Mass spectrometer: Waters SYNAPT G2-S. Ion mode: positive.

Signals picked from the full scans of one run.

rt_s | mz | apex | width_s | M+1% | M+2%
8 | 428.3725 | 5.1e2 | 8 | - | -
9 | 359.2391 | 4.7e2 | 8 | - | -
13 | 184.8850 | 8.7e2 | 6 | - | -
13 | 125.0714 | 8.1e2 | 6 | - | -
14 | 156.0769 | 1.8e3 | 9 | - | -
14 | 156.1323 | 1.4e3 | 9 | - | -
14 | 164.1179 | 1.2e3 | 9 | - | -
14 | 68.0498 | 7.7e2 | 4 | - | -
14 | 94.0651 | 6.4e2 | 5 | - | -
14 | 121.0756 | 6.1e2 | 6 | - | -
14 | 99.0917 | 5.6e2 | 10 | - | -
14 | 205.1441 | 4.9e2 | 5 | - | -
15 | 219.1361 | 1.1e3 | 7 | - | -
15 | 135.0916 | 9.4e2 | 6 | - | -
15 | 222.1711 | 5.5e2 | 5 | - | -
15 | 429.0881 | 5.3e2 | 7 | - | -
15 | 133.0761 | 5.1e2 | 6 | - | -
15 | 96.0554 | 4.4e2 | 9 | - | -
16 | 140.1183 | 1.5e3 | 9 | - | -
16 | 220.1549 | 6.3e2 | 10 | - | -
18 | 96.9379 | 1.8e3 | 4 | - | -
19 | 225.8654 | 3.2e3 | 9 | - | -
19 | 108.9614 | 2.6e3 | 4 | - | -
19 | 109.9693 | 2.4e3 | 11 | - | -
19 | 147.0310 | 2.3e3 | 7 | - | -
19 | 295.8949 | 1.2e3 | 4 | - | -
20 | 230.8895 | 7.2e3 | 8 | - | -
20 | 307.0958 | 6.1e3 | 7 | - | -
20 | 137.9642 | 5.9e3 | 10 | - | -
20 | 226.8722 | 5.3e3 | 5 | - | -
20 | 254.8679 | 4.1e3 | 9 | - | -
20 | 399.1218 | 3.7e3 | 7 | - | -
20 | 106.0044 | 3.7e3 | 8 | - | -
20 | 180.8681 | 3.1e3 | 5 | - | -
20 | 158.0962 | 2.9e3 | 6 | - | -
20 | 441.8011 | 2.5e3 | 6 | - | -
20 | 272.8784 | 2.4e3 | 6 | - | -
20 | 245.8650 | 2.4e3 | 5 | - | -
20 | 383.1272 | 2.3e3 | 8 | - | -
20 | 93.9744 | 2.2e3 | 11 | - | -
20 | 229.8921 | 1.9e3 | 5 | - | -
22 | 620.5081 | 1.2e4 | 9 | 35 | -
22 | 482.3674 | 8.1e3 | 8 | 43 | -
22 | 638.3940 | 5.8e3 | 7 | 45 | -
22 | 89.0597 | 5.4e3 | 8 | - | -
22 | 246.8620 | 5.2e3 | 7 | - | -
22 | 746.5242 | 5.2e3 | 8 | 54 | -
22 | 594.3679 | 4.6e3 | 7 | 51 | -
22 | 696.4357 | 4.5e3 | 8 | 48 | -
22 | 440.3568 | 4.0e3 | 7 | - | -
22 | 423.3305 | 3.5e3 | 8 | - | -
22 | 658.5065 | 3.4e3 | 8 | - | -
22 | 283.1744 | 3.4e3 | 7 | - | -
22 | 550.3415 | 3.3e3 | 8 | - | -
22 | 740.4624 | 3.3e3 | 8 | - | -
22 | 533.3152 | 3.1e3 | 10 | - | -
22 | 229.1408 | 3.1e3 | 10 | - | -
22 | 746.5584 | 3.1e3 | 7 | - | -
22 | 722.5041 | 3.0e3 | 9 | - | -
22 | 121.0284 | 2.8e3 | 7 | - | -
22 | 546.3985 | 2.8e3 | 7 | - | -
22 | 814.4988 | 2.8e3 | 8 | - | -
22 | 489.2896 | 2.7e3 | 7 | - | -
22 | 186.8999 | 2.6e3 | 7 | - | -
22 | 441.3199 | 2.5e3 | 11 | - | -
22 | 490.2857 | 2.3e3 | 9 | - | -
22 | 192.9416 | 2.3e3 | 12 | - | -
22 | 100.9569 | 2.2e3 | 11 | - | -
22 | 421.3143 | 2.2e3 | 5 | - | -
22 | 226.1800 | 2.1e3 | 8 | - | -
22 | 428.2613 | 2.1e3 | 9 | - | -
22 | 471.3399 | 2.1e3 | 9 | - | -
22 | 721.5044 | 2.1e3 | 10 | - | -
22 | 630.4755 | 2.0e3 | 7 | - | -
22 | 540.3746 | 2.0e3 | 5 | - | -
22 | 141.9585 | 2.0e3 | 10 | - | -
22 | 399.2398 | 1.9e3 | 10 | - | -
22 | 457.2715 | 1.9e3 | 17 | - | -
22 | 766.5276 | 1.9e3 | 9 | - | -
22 | 593.4389 | 1.8e3 | 6 | - | -
22 | 539.4013 | 1.8e3 | 8 | - | -
22 | 156.8897 | 1.8e3 | 7 | - | -
22 | 163.1479 | 1.8e3 | 8 | - | -
22 | 436.7735 | 1.7e3 | 10 | - | -
22 | 561.4134 | 1.5e3 | 9 | - | -
22 | 681.4930 | 1.4e3 | 9 | - | -
23 | 405.1204 | 3.2e5 | 7 | 21 | 34
23 | 427.1022 | 1.3e5 | 8 | 21 | 35
23 | 443.0760 | 7.0e4 | 8 | 22 | 44
23 | 345.0994 | 5.7e4 | 7 | 22 | 34
23 | 338.3412 | 5.3e4 | 9 | 25 | -
23 | 228.2683 | 4.8e4 | 7 | 17 | -
23 | 227.2005 | 4.1e4 | 9 | 15 | -
23 | 752.5861 | 3.7e4 | 9 | 44 | 13
23 | 256.2997 | 3.6e4 | 7 | 20 | -
23 | 708.5601 | 3.6e4 | 9 | 42 | 12
23 | 796.6120 | 3.0e4 | 9 | 47 | 16
23 | 664.5342 | 2.6e4 | 9 | 44 | 12
23 | 453.1662 | 2.4e4 | 8 | 28 | 14
23 | 288.2891 | 2.3e4 | 7 | 19 | -
